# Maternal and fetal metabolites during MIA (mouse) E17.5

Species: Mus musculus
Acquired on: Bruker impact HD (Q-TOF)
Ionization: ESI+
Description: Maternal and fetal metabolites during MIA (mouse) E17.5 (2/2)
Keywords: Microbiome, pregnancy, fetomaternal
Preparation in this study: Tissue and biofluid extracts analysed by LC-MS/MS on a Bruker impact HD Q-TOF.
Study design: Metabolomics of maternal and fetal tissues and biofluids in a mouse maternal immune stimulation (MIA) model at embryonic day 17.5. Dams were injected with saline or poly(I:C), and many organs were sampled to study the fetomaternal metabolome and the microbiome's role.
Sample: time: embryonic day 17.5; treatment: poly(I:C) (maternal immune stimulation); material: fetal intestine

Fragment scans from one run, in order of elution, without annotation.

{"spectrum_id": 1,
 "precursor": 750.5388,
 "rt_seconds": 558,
 "mass_to_charge": [750.5473,748.5805,747.5983,747.4795,746.5863,704.4331,610.5302,609.5144,606.5599,586.8773,506.3709,423.2762,390.2747,387.2885,387.1638,385.1688,367.1970,362.2762,361.2711,313.2768,279.2662,245.2380,201.0044,184.0730,151.1133,124.9912,121.0984,86.0971],
 "I": [36.1,11.0,12.8,16.1,13.1,4.8,5.2,9.9,4.8,9.3,6.2,5.4,17.9,9.9,7.3,8.3,6.9,6.8,17.7,5.1,6.1,5.4,5.0,100.0,7.1,5.2,6.6,4.8]}

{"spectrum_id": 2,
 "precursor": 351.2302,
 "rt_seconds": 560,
 "mass_to_charge": [351.2300,349.2719,349.2236,343.7878,343.2724,335.1544,332.2151,331.3140,331.2168,302.2077,295.0553,265.2690,264.2684,256.2538,188.1606,184.0737,184.0315,150.0655,133.1027,129.0339,121.1068,105.0690,99.0625,93.0726,86.0979,85.1028,81.0690,77.0055],
 "I": [100.0,2.4,3.1,2.6,5.7,2.8,2.4,1.7,5.8,2.2,1.8,2.5,13.8,2.9,2.0,28.9,2.0,2.7,1.7,1.9,2.0,1.7,1.7,2.6,3.3,2.4,2.3,1.9]}

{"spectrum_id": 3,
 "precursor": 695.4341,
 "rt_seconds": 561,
 "mass_to_charge": [535.8774,535.3834,386.2136,385.2068,371.2684,368.1990,367.1954,184.0744],
 "I": [2.3,2.9,2.9,10.1,3.7,23.4,100.0,3.4]}

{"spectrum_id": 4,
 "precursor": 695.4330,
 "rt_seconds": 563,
 "mass_to_charge": [692.5213,692.4766,603.9232,535.8880,535.3939,528.3959,511.9046,408.2336,386.2036,385.1997,371.2574,369.2049,368.1952,367.1947,362.2713,184.0761],
 "I": [4.3,4.7,2.4,3.1,4.6,2.4,2.4,4.1,2.3,4.3,2.4,4.1,24.3,100.0,3.9,8.2]}

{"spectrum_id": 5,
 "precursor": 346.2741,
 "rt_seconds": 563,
 "mass_to_charge": [344.2826,330.2354,329.1940,303.1425,284.8609,273.1744,267.0917,265.2732,264.2625,260.1839,255.0878,219.1382,209.0501,201.0472,187.1485,184.0710,165.0614,163.1501,161.0724,137.0592,131.0918,122.0279,119.0867,107.0822,105.0685,93.0669,81.0706,79.0556],
 "I": [57.7,71.1,63.5,55.8,55.8,40.4,40.4,67.3,50.0,57.7,100.0,65.4,40.4,36.5,38.5,42.3,51.9,36.5,40.4,59.6,61.5,50.0,55.8,42.3,36.5,55.8,50.0,51.9]}

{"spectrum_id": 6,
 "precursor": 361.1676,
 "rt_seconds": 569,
 "mass_to_charge": [361.1663,359.1805,339.7671,338.2078,337.2066,285.0479,275.1191,262.1197,239.0356,215.0082,207.0683,205.0108,203.0231,199.0267,189.0046,188.9320,181.0194,179.0936,177.0226,174.9886,170.9960,167.0377,165.0207,159.0234,156.9955,154.9807,142.9965,140.9855],
 "I": [100.0,21.0,22.9,16.1,19.5,16.6,21.0,16.1,17.6,15.1,16.6,15.1,26.8,19.0,16.6,15.6,14.6,21.0,14.6,21.9,23.9,15.6,16.6,16.1,17.1,16.1,26.8,17.1]}

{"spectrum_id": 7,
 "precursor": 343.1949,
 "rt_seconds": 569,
 "mass_to_charge": [343.1976,341.2995,341.2310,331.0834,305.0092,287.2397,286.9775,280.0639,266.2775,265.2667,264.2691,231.0894,230.8737,228.0464,211.0624,209.1980,207.0617,203.1470,185.0679,184.1314,184.0741,184.0315,164.0858,160.9842,153.0899,151.0051,137.1312,123.0145],
 "I": [100.0,19.0,13.8,9.1,8.3,15.0,13.4,7.5,20.2,16.2,29.2,11.1,15.0,8.3,10.7,7.1,7.1,7.9,13.0,7.9,59.7,10.7,7.1,6.7,6.7,11.1,14.2,9.9]}

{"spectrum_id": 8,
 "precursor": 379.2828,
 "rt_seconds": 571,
 "mass_to_charge": [379.2804,377.2628,362.2675,355.2319,354.1690,343.1822,339.1545,338.2417,337.2032,337.1641,337.0938,331.2120,321.2434,277.0830,250.0462,239.0907,206.0515,189.0046,186.9745,181.0448,175.0748,174.9863,173.0164,168.9997,167.0268,158.0142,157.0142,111.9823],
 "I": [100.0,3.0,3.9,4.9,3.8,3.2,3.0,3.0,13.1,9.1,2.5,3.0,3.2,2.7,3.8,2.6,2.5,2.6,2.6,2.5,2.6,4.7,3.8,3.0,3.2,3.0,3.0,3.0]}

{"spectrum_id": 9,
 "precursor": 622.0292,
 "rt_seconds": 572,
 "mass_to_charge": [622.0274,619.3947,581.0632,558.0185,539.9985,518.0049,477.9980,455.9992,417.9338,395.2431,351.9633,343.1911,339.7496,339.2185,339.1669,338.2421,334.9224,309.9662,309.0367,292.9130,287.9090,267.9506,252.1183,245.9362,184.0694,170.9684,105.0417,104.0453],
 "I": [100.0,4.6,5.2,12.6,6.9,5.2,7.4,6.1,5.5,5.5,4.9,11.8,4.8,6.4,7.1,5.2,4.9,5.1,5.5,5.2,5.8,5.1,5.7,5.7,7.8,4.8,4.6,4.9]}

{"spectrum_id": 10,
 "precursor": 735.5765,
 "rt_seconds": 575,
 "mass_to_charge": [735.5698,733.5481,732.6113,732.5477,593.4178,380.2859,379.2824,379.2310,185.0818,184.0746],
 "I": [3.8,3.8,2.8,3.3,2.4,23.5,100.0,5.3,2.4,41.3]}

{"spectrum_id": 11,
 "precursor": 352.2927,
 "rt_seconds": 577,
 "mass_to_charge": [343.2913,340.0604,337.1992,331.3044,313.3262,313.2100,308.2519,307.1596,305.0603,265.2706,265.2278,264.2707,258.2131,256.2599,239.2417,221.1184,216.0542,185.0649,184.2377,184.0734,177.1582,131.0885,124.9989,121.0984,113.0275,91.0545,86.0928,82.0618],
 "I": [21.2,4.8,4.1,6.0,7.1,3.2,3.4,4.1,6.6,23.7,6.2,27.9,3.6,8.5,7.1,3.0,3.4,4.4,3.2,100.0,3.6,14.4,14.1,4.8,5.3,3.6,6.0,3.4]}

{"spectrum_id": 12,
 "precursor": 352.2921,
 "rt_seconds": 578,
 "mass_to_charge": [349.2787,343.7909,343.2863,343.2504,342.8943,337.9454,332.3189,331.7312,331.3037,331.2763,315.2501,313.2896,265.2766,264.2678,239.0432,211.1007,186.0811,184.0731,149.9911,129.0187,124.9992,117.0747,107.0876,104.1068,86.0914,85.1003,83.0845,81.0748],
 "I": [6.2,11.3,34.9,12.6,8.6,5.9,11.3,7.3,12.1,6.2,7.0,12.6,15.1,84.1,7.3,9.1,6.5,100.0,8.1,5.6,12.9,6.7,6.2,7.5,8.6,13.4,7.5,6.7]}

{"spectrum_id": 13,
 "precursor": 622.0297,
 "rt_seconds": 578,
 "mass_to_charge": [622.0277,619.3653,582.0916,540.0088,539.7758,538.1720,522.6105,500.0778,478.3057,455.9849,441.7691,425.8024,420.9755,393.9706,385.0038,369.2119,327.1960,323.2904,290.9178,289.9501,269.9285,267.9411,232.1370,228.1337,220.1574,188.9568,125.9936,85.1044],
 "I": [100.0,11.4,5.2,7.3,3.8,2.9,4.2,3.3,2.9,5.1,4.4,3.3,2.9,4.6,3.6,3.9,3.8,2.9,3.3,3.6,3.2,8.0,3.9,3.2,4.9,3.6,3.0,3.9]}

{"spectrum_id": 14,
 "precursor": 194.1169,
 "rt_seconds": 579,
 "mass_to_charge": [194.1198,188.9539,171.0323,167.1810,165.0642,152.9898,140.8189,135.0488,133.9273,113.9424],
 "I": [100.0,4.4,12.8,5.7,12.1,6.7,8.4,11.8,6.4,6.4]}

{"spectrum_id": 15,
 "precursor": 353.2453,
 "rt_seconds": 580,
 "mass_to_charge": [353.2443,351.2312,343.7961,343.2899,331.3027,314.2925,313.3465,303.1764,265.2686,264.2694,262.1230,256.2600,247.2492,239.2426,232.8856,225.1047,185.0773,184.0739,181.9115,136.8382,135.0830,97.1027,94.0402,89.0427,86.1040,81.0664,79.0430,77.0080],
 "I": [34.1,4.5,15.9,14.0,6.7,3.6,4.0,3.4,17.4,64.2,3.3,4.5,4.1,3.4,3.4,6.5,13.8,100.0,3.6,3.3,4.7,5.2,3.4,3.8,3.4,3.4,4.3,4.1]}

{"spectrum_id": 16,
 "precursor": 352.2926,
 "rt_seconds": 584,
 "mass_to_charge": [350.1965,348.1671,344.7861,343.7931,343.2876,331.3071,330.8103,267.2642,266.2689,265.2721,264.2679,258.0201,256.2611,249.1124,185.0053,184.0752,155.1041,153.0376,140.8979,137.0468,125.0000,124.9717,119.0845,117.0796,109.0999,86.0980,82.0629,74.9629],
 "I": [6.3,6.5,5.8,11.5,12.6,22.3,5.0,7.3,5.2,12.6,100.0,5.2,5.2,5.0,5.0,69.4,5.2,5.2,7.6,6.3,11.8,6.5,7.9,11.0,7.6,4.7,10.5,6.8]}

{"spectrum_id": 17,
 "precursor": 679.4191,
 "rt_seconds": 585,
 "mass_to_charge": [679.4171,677.3969,676.5281,676.2807,628.4678,560.5870,545.6478,531.4623,510.9968,490.1114,488.2065,478.7176,443.1635,415.4931,401.2403,366.1396,348.1967,341.3103,335.2590,323.1872,254.0635,199.0882,185.0825,184.0745,150.0709,148.1003,139.0666,125.0022],
 "I": [75.0,8.2,3.0,3.4,2.6,2.6,2.7,2.9,4.4,3.4,5.6,4.7,3.2,4.4,2.9,3.0,2.9,2.6,3.1,2.6,2.6,2.5,6.3,100.0,2.6,2.5,2.7,5.3]}

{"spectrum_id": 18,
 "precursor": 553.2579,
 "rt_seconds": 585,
 "mass_to_charge": [553.2586,537.3935,527.9946,524.7171,506.4688,479.1648,471.9616,462.7759,454.1986,446.0215,429.2905,413.6843,337.8482,244.0413,242.2854,235.0988,228.0189,207.0594,204.9474,204.0078,185.1012,180.9581,119.0880,116.0333,95.0820,95.0046,91.0560,86.0935],
 "I": [100.0,4.5,5.8,6.0,6.2,4.5,5.6,4.7,5.3,5.3,4.7,4.5,6.4,6.0,5.3,7.4,5.8,4.5,4.9,5.8,5.1,4.5,6.4,6.2,5.6,7.4,4.9,6.0]}

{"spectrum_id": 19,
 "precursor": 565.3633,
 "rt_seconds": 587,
 "mass_to_charge": [565.3635,562.3520,556.7761,548.3725,536.7427,534.2428,516.3181,515.1660,504.3429,502.9912,502.3473,501.0084,492.2834,482.6932,481.1760,445.0534,435.3045,427.7664,421.1982,306.8562,289.1350,285.0681,284.8857,268.8811,264.9730,216.9796,184.9424,180.9885],
 "I": [100.0,13.0,3.1,4.4,3.1,3.8,3.7,3.3,4.0,4.5,5.1,3.3,3.1,3.3,4.0,3.5,5.7,3.3,3.8,3.3,3.7,4.4,3.0,5.2,4.0,3.1,4.5,4.7]}

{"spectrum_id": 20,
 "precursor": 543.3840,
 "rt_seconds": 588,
 "mass_to_charge": [543.3839,528.0168,526.3766,525.3737,520.2691,519.5074,507.5009,500.0338,498.4943,488.7522,475.9711,472.8515,444.4701,414.3281,413.3214,337.2151,336.2885,325.2542,312.3026,300.8648,269.1636,266.2591,261.1272,210.9037,149.0764,142.0857,133.9751,116.0329],
 "I": [22.7,7.6,12.0,38.8,8.3,6.8,8.1,6.2,6.2,8.6,6.2,7.0,7.3,39.6,100.0,7.6,22.1,6.5,7.3,6.5,7.0,6.8,10.2,7.0,28.6,12.8,6.2,6.2]}

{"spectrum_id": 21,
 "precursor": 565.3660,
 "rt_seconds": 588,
 "mass_to_charge": [565.3679,563.6364,562.3460,545.2290,526.0094,512.1627,494.8315,423.3083,408.7852,408.7449,406.7366,401.2798,399.7827,397.7660,378.7520,373.2122,353.0880,307.9082,291.1857,290.8914,283.2792,270.9120,199.9334,169.0098,153.0725,95.0840,90.0584,80.9447],
 "I": [100.0,4.8,7.0,4.6,5.0,5.7,5.7,8.5,6.1,8.5,5.2,5.0,5.4,5.9,4.8,5.9,5.0,4.6,6.5,5.2,7.0,5.0,4.4,4.8,4.8,6.8,4.8,5.4]}

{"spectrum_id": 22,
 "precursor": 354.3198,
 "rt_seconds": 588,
 "mass_to_charge": [354.3189,345.2985,343.7865,343.2870,342.1096,332.3000,331.2999,328.1611,322.2582,314.2951,313.2853,306.8142,265.2805,264.2706,257.2733,256.2614,203.1125,185.0738,184.0732,169.0328,159.1250,145.1023,133.0627,125.0028,123.1218,109.1062,85.1048,81.0603],
 "I": [33.7,4.3,10.5,26.4,5.7,6.4,26.8,4.3,5.1,4.0,4.9,4.3,4.2,61.3,4.2,10.3,3.9,6.7,100.0,3.9,3.9,7.0,3.6,10.2,4.3,6.6,8.7,4.8]}

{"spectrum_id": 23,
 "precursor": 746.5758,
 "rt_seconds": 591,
 "mass_to_charge": [746.5713,744.5524,743.5408,652.2355,609.5247,603.5289,602.5235,601.5288,590.2592,578.5290,575.5212,387.2872,361.2152,339.2807,308.2992,248.2095,241.9757,185.0820,184.0731,184.0026,124.9986],
 "I": [29.6,2.3,4.7,2.2,5.4,3.1,7.6,4.3,2.6,3.7,4.6,3.2,2.1,2.4,2.7,2.5,4.2,4.7,100.0,2.2,3.2]}

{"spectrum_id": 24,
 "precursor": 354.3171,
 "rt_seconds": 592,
 "mass_to_charge": [350.3051,349.2172,343.2884,331.3050,322.9215,315.1524,313.2929,308.1905,264.2694,264.2279,264.1663,257.2654,256.2692,256.2440,255.0934,247.2538,231.2260,222.2139,186.0742,184.0740,151.1503,143.0113,125.0005,89.0415,86.0971,85.1054,83.0815,75.0254],
 "I": [5.6,5.6,42.3,17.3,5.9,6.8,8.3,6.8,100.0,6.8,9.9,7.7,5.2,6.8,9.3,5.9,6.2,7.7,6.5,87.9,8.0,7.4,19.4,6.8,6.2,7.1,11.7,9.3]}

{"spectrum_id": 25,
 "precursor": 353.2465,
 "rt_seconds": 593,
 "mass_to_charge": [353.2440,351.2238,346.2257,343.8005,343.2860,337.2988,331.3097,314.9030,313.2932,310.3020,289.8639,265.2791,264.2701,264.1921,262.1925,256.2627,239.2339,237.1129,211.1875,184.0743,147.0811,131.0914,130.0466,126.0526,107.0514,86.1009,77.0066,75.0228],
 "I": [40.4,10.5,6.3,11.8,15.0,4.7,11.3,5.2,6.6,7.9,7.3,6.0,36.7,4.7,4.7,5.2,5.8,7.6,5.5,100.0,10.0,15.0,7.3,8.7,7.1,7.9,6.8,6.3]}

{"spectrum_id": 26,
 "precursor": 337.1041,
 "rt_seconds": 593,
 "mass_to_charge": [335.2847,327.1298,295.1242,294.9049,294.0426,266.8631,231.0901,141.0598,109.0279,85.1011,82.0730,80.0587],
 "I": [100.0,47.5,40.0,47.5,62.5,45.0,82.5,32.5,55.0,57.5,67.5,60.0]}

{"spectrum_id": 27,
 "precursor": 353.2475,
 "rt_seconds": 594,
 "mass_to_charge": [353.2477,351.2474,351.2209,349.3210,343.7855,343.2947,336.3619,333.3083,332.3013,332.1629,331.3058,291.2130,265.2830,265.0124,264.2713,256.2653,223.0917,220.9390,217.9355,185.0863,184.0761,183.7999,176.9193,169.0593,131.0889,107.0523,95.0132,93.0273],
 "I": [52.9,9.2,6.4,11.9,26.3,32.1,9.2,9.2,14.1,6.7,36.7,13.5,13.1,8.0,99.1,7.6,6.4,12.2,6.1,15.3,100.0,6.1,7.0,8.0,15.9,7.0,6.7,8.6]}

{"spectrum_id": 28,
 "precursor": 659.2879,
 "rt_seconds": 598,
 "mass_to_charge": [659.2918,613.1584,607.6060,592.7004,592.6523,561.0430,534.7831,529.4058,504.4026,500.9770,474.1948,447.0966,420.7302,411.7737,390.1708,387.8451,352.9036,321.0306,292.1008,292.0571,287.6819,282.2719,252.0350,183.0508,148.1219,133.9721,126.0566,117.9624],
 "I": [100.0,5.6,6.2,5.4,5.4,8.2,7.3,7.6,7.3,8.2,10.4,5.6,6.5,5.9,5.6,5.4,6.8,5.1,6.2,7.0,7.0,7.6,5.6,8.2,6.2,5.9,10.1,6.5]}

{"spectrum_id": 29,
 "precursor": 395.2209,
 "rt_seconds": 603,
 "mass_to_charge": [390.2235,374.2033,373.2045,372.2067,367.1979,354.1958,351.1833,350.1888,349.1884,333.1763,331.1780,313.1698,231.0548,190.9978,189.9713,189.0016,182.0598,177.0016,174.9900,169.0517,167.0449,159.0079,158.9976,150.1372,143.0015,132.9946,116.9744,109.0261],
 "I": [32.9,35.3,38.2,78.3,100.0,31.9,42.5,20.8,57.5,22.2,30.0,16.9,28.0,30.9,16.9,29.5,15.5,28.5,21.3,17.9,20.3,18.8,19.3,18.4,17.9,16.9,16.4,20.3]}

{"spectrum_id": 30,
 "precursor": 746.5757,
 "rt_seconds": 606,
 "mass_to_charge": [746.5776,744.5469,743.5430,743.3987,742.5397,611.9096,609.5260,606.5709,605.5453,603.5305,602.5244,601.5142,598.4342,578.5272,577.5141,575.4988,361.2761,308.1089,264.2730,185.0751,184.0750,135.1168,124.9997],
 "I": [37.1,5.4,5.2,2.1,2.3,2.3,4.7,2.8,3.4,4.2,9.6,3.9,2.0,5.3,9.4,2.1,4.1,2.2,3.5,3.4,100.0,3.2,5.4]}

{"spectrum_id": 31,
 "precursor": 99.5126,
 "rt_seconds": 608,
 "mass_to_charge": [98.0085,97.0112,81.9600,74.9288],
 "I": [100.0,24.3,27.2,21.4]}

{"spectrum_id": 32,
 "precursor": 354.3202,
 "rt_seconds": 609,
 "mass_to_charge": [354.3180,351.1841,343.2851,334.7672,332.3036,331.3043,331.2246,321.3114,311.2643,310.9164,309.2608,306.9215,288.2539,264.2667,256.2597,252.9035,240.1894,223.2232,189.0077,185.0688,184.0741,184.0414,176.9148,166.0987,124.9979,117.0723,116.0237,77.0029],
 "I": [29.0,5.3,10.4,5.9,8.3,40.2,10.9,8.3,5.0,8.6,8.6,6.8,12.1,69.2,11.8,6.5,5.3,5.9,5.0,5.3,100.0,6.5,5.6,6.2,20.7,13.3,13.0,4.7]}

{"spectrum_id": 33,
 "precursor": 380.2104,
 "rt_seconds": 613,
 "mass_to_charge": [378.2537,359.1944,358.1970,357.1925,342.1905,341.1843,340.1907,339.1735,337.1659,245.0687,239.0580,233.0860,217.0180,213.0397,213.0041,203.0205,195.0658,195.0242,191.0014,189.0042,187.0064,185.0069,181.0560,174.9940,170.9931,168.0318,163.0149,159.0187],
 "I": [12.8,40.9,22.9,100.0,10.7,38.5,30.7,45.3,13.5,10.4,13.3,10.4,12.5,13.0,11.7,26.8,16.4,15.4,21.1,30.7,11.7,28.4,15.9,24.7,11.5,9.6,10.4,12.2]}

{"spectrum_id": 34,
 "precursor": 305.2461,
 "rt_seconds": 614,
 "mass_to_charge": [305.2453,303.2312,282.8820,269.1452,238.9150,220.9057,160.1198,160.0172,91.0549,85.0984],
 "I": [100.0,4.4,8.5,5.9,4.7,12.9,11.2,10.0,12.4,7.4]}

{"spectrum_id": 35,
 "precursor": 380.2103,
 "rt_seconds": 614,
 "mass_to_charge": [378.2144,359.2022,358.1917,357.1923,357.1481,355.1937,342.1833,340.1913,339.1799,337.1768,335.1451,245.0674,203.0187,199.0125,191.0099,189.0039,187.0048,185.0170,184.9887,181.0539,176.9842,174.9890,169.0175,167.0367,157.0163,147.0111,142.9814,140.9966],
 "I": [20.3,32.7,18.1,100.0,18.6,24.3,17.3,24.3,67.7,17.3,16.8,27.4,58.4,25.7,19.9,71.2,25.2,38.5,27.4,25.7,16.4,47.3,23.0,24.8,23.9,36.7,20.8,30.1]}

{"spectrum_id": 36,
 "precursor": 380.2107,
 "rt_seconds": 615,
 "mass_to_charge": [380.2112,359.1938,358.2049,357.1950,357.1499,341.1765,339.1887,337.1744,335.1519,295.1252,255.0883,253.0832,237.1108,217.0434,203.0210,199.0015,189.0078,188.9912,185.0494,185.0130,174.9894,171.0347,169.0044,168.0417,167.0376,154.9965,153.0191,145.0135],
 "I": [7.4,27.8,8.5,100.0,10.1,19.7,33.5,10.5,8.0,7.3,7.6,8.5,8.7,12.1,21.3,11.0,24.3,14.2,8.2,9.9,24.3,7.3,9.9,9.4,14.5,10.8,8.3,7.3]}

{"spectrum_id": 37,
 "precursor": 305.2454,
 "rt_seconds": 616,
 "mass_to_charge": [305.2428,280.8933,266.2880,261.9371,210.9263,192.9142,156.8932,137.0173,135.0758],
 "I": [100.0,7.5,8.9,7.5,6.4,8.6,10.0,5.7,8.6]}

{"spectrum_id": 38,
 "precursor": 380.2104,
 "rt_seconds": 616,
 "mass_to_charge": [380.2112,378.2926,359.1918,358.1977,357.1926,356.2010,355.1881,339.1860,335.1580,267.0855,239.0608,217.0380,205.0199,203.0198,199.0336,198.9929,191.0004,189.0041,186.0295,185.0098,181.0492,174.9911,167.0139,161.0107,159.0126,154.9941,153.0207,142.9959],
 "I": [12.3,8.3,28.8,26.9,100.0,7.8,13.2,43.2,8.5,9.4,12.7,11.6,18.6,16.7,10.4,8.3,11.3,28.3,9.9,13.9,11.1,23.6,9.2,11.3,9.0,15.6,14.6,11.8]}

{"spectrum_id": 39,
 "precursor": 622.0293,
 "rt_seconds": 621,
 "mass_to_charge": [622.0282,620.4200,620.3622,619.3742,618.4451,569.7366,562.4150,556.6772,540.0027,515.3268,496.0100,494.9843,475.9995,395.6758,393.9780,366.0479,364.2763,353.9601,342.3094,311.9384,290.9223,263.1778,250.9139,249.8998,245.9329,228.9269,224.9274,220.9885],
 "I": [100.0,2.4,9.4,10.8,2.7,2.5,2.2,2.5,6.7,2.2,2.7,2.6,4.9,3.5,3.3,3.6,3.1,2.5,2.1,2.2,2.1,3.3,2.9,2.2,3.2,2.2,2.3,2.1]}

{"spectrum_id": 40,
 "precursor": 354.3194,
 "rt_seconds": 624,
 "mass_to_charge": [354.3188,350.1713,345.2422,343.2902,339.0153,333.2993,332.3089,331.2920,314.2907,313.2933,311.2784,304.2953,284.8044,265.2730,264.2697,264.2331,257.9011,224.1620,213.9134,185.0742,184.0741,183.0259,135.1246,131.0929,124.9989,107.0863,101.0402,75.0273],
 "I": [36.3,5.9,6.2,19.4,5.4,6.2,14.1,13.0,9.6,12.4,7.0,7.0,7.3,6.5,72.7,10.4,6.8,11.3,6.2,6.8,100.0,8.7,9.3,10.4,18.9,11.0,6.5,17.2]}

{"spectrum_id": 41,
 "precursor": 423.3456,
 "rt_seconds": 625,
 "mass_to_charge": [423.3448,421.7495,420.8426,411.2742,389.2582,376.3221,373.2224,365.7098,337.1661,331.2122,272.0112,270.8002,259.9991,258.0169,207.0080,199.0348,196.0391,185.1346,179.0639,174.9899,172.0190,169.0170,157.0201,153.0257,146.9822,143.0050,121.9663,86.0935],
 "I": [100.0,4.5,4.0,3.9,3.9,3.9,4.0,4.3,13.5,6.2,4.6,4.0,3.9,4.6,4.6,4.5,4.5,4.2,4.8,6.2,5.7,4.0,3.7,3.9,4.5,4.3,3.9,5.1]}

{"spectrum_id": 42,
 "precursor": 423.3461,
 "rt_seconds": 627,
 "mass_to_charge": [423.3501,421.7708,421.3046,421.2399,421.2022,405.8102,371.2260,364.1978,358.8063,357.8184,350.1647,337.1718,321.2199,293.1490,281.7310,280.9297,264.9000,261.0952,259.9841,252.0614,239.0511,212.1022,205.0487,189.0022,180.1675,168.0484,141.1329,86.0957],
 "I": [100.0,10.3,10.7,15.3,13.4,18.0,10.7,11.1,8.8,16.1,11.1,22.2,11.5,10.7,9.2,9.6,9.6,9.2,8.8,8.8,9.2,13.4,8.8,12.3,10.3,13.0,11.5,12.6]}

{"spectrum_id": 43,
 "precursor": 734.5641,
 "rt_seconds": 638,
 "mass_to_charge": [734.5728,732.6110,732.5572,731.5963,731.5287,730.5548,655.1177,590.5245,572.5145,551.5087,339.2911,260.0954,221.0808,185.0717,184.0733,184.0248,137.1303,97.1011,86.0974],
 "I": [32.6,4.7,16.4,11.8,11.2,2.8,2.1,3.0,2.1,3.2,5.0,2.2,2.5,2.4,100.0,2.5,2.3,2.1,3.9]}

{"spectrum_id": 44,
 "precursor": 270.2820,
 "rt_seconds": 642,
 "mass_to_charge": [270.2800,261.0624,209.0774,183.1298,175.9027,169.9457],
 "I": [100.0,5.9,3.9,6.8,5.9,4.8]}

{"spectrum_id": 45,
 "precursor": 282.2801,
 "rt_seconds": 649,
 "mass_to_charge": [279.9207,277.9179,269.7611,268.7228,261.9039,258.8990,245.9011,243.8808,240.9682,239.0890,238.9832,238.8074,221.1901,205.1852,195.0607,189.8741,181.1564,161.0461,135.1294,127.0823,116.9683,80.9482],
 "I": [76.5,73.6,44.1,53.0,35.3,73.6,73.6,70.6,61.8,32.4,50.0,76.5,61.8,44.1,32.4,64.7,91.2,100.0,67.7,53.0,44.1,58.8]}

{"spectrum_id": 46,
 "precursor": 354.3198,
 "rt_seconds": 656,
 "mass_to_charge": [354.3211,343.8120,338.3435,336.3092,332.3035,331.9076,331.3076,315.2482,313.2965,297.2989,293.8085,266.2720,265.2632,264.2672,240.2413,239.2466,225.1808,185.0776,184.0740,141.1045,135.0839,132.0916,131.0895,117.0718,113.1000,113.0559,99.0599,87.1012],
 "I": [41.5,9.7,4.6,5.9,6.2,4.9,44.2,9.7,16.7,5.9,5.9,6.7,8.9,24.3,7.3,11.1,15.9,12.4,100.0,8.4,5.7,7.6,7.6,12.9,6.2,7.8,4.6,6.2]}

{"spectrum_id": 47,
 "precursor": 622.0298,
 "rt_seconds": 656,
 "mass_to_charge": [622.0289,620.4695,620.3577,619.3651,619.2686,569.2902,556.5789,554.6381,539.9294,515.5820,499.2997,490.1916,485.2881,477.9896,393.9746,336.2688,334.9290,316.9388,316.8155,292.1060,245.9416,226.9309,219.9062,191.9546,191.0291,184.8527,184.0760,157.0767],
 "I": [100.0,4.0,4.7,11.1,3.0,3.0,2.8,3.3,2.9,3.7,3.4,2.8,2.8,11.4,3.6,2.9,3.0,2.9,2.8,2.7,5.7,2.6,2.6,2.6,2.7,2.6,8.6,2.9]}

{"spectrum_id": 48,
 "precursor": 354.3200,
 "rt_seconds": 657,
 "mass_to_charge": [354.3217,352.3594,349.3113,343.7845,343.2831,333.2872,332.2890,331.3059,314.2830,313.2920,280.2577,274.0834,264.2678,240.2439,239.2398,215.1797,186.0854,185.0821,184.0738,139.9898,131.0906,124.9983,121.0694,117.0733,104.0442,87.1003,85.0457,75.0270],
 "I": [63.2,11.1,10.7,10.7,10.3,10.3,19.2,69.2,19.2,18.4,10.3,13.7,17.1,12.4,16.2,12.8,15.0,25.2,100.0,9.4,15.8,18.4,12.0,16.7,11.1,9.8,19.7,14.1]}

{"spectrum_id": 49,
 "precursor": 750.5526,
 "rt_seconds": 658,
 "mass_to_charge": [750.5532,748.5738,748.5092,748.4615,747.5972,746.6006,612.5423,611.5377,610.5886,609.5244,578.5134,577.5167,577.4634,504.3543,390.2696,387.2920,361.2740,266.2780,186.0759,185.0791,184.0738,184.0396,168.1099,147.1177,145.0960,124.9990,93.0687,86.0963],
 "I": [22.6,4.9,2.2,2.7,14.7,7.3,3.1,12.6,2.2,3.9,3.5,5.0,2.4,2.2,3.5,8.3,5.1,2.2,4.1,6.5,100.0,3.1,2.2,2.2,2.2,5.3,3.7,2.5]}

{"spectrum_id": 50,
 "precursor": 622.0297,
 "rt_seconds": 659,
 "mass_to_charge": [622.0284,620.4185,620.3661,619.3802,577.3626,562.7299,551.1223,539.9893,475.9907,413.9717,393.9772,378.9794,331.9512,310.1873,286.9398,282.2552,282.1544,264.2732,254.9271,248.9230,246.9217,245.9385,227.9297,161.0514,133.0822,125.9930,123.0153,99.0786],
 "I": [100.0,16.7,12.9,16.2,3.4,3.9,3.6,4.5,5.8,4.5,5.8,5.3,3.9,3.5,4.1,3.7,6.1,3.2,3.5,4.0,5.5,6.6,5.7,5.4,3.4,5.3,4.4,4.9]}

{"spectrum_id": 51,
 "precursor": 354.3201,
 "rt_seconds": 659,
 "mass_to_charge": [352.2425,350.3182,338.3317,335.1758,333.3026,331.2979,325.8205,314.2896,314.2213,313.2191,310.3192,291.9535,264.2667,249.2615,239.7781,239.2363,225.1808,203.1480,186.0693,184.0731,184.0296,139.1531,135.0834,131.0912,123.1131,120.0467,79.0107,74.9382],
 "I": [10.1,9.7,8.3,8.8,12.4,65.9,9.7,13.4,12.4,13.8,14.7,8.3,41.5,8.3,7.4,7.8,17.1,10.1,12.9,100.0,8.3,14.7,8.8,8.3,7.8,11.1,10.1,11.5]}
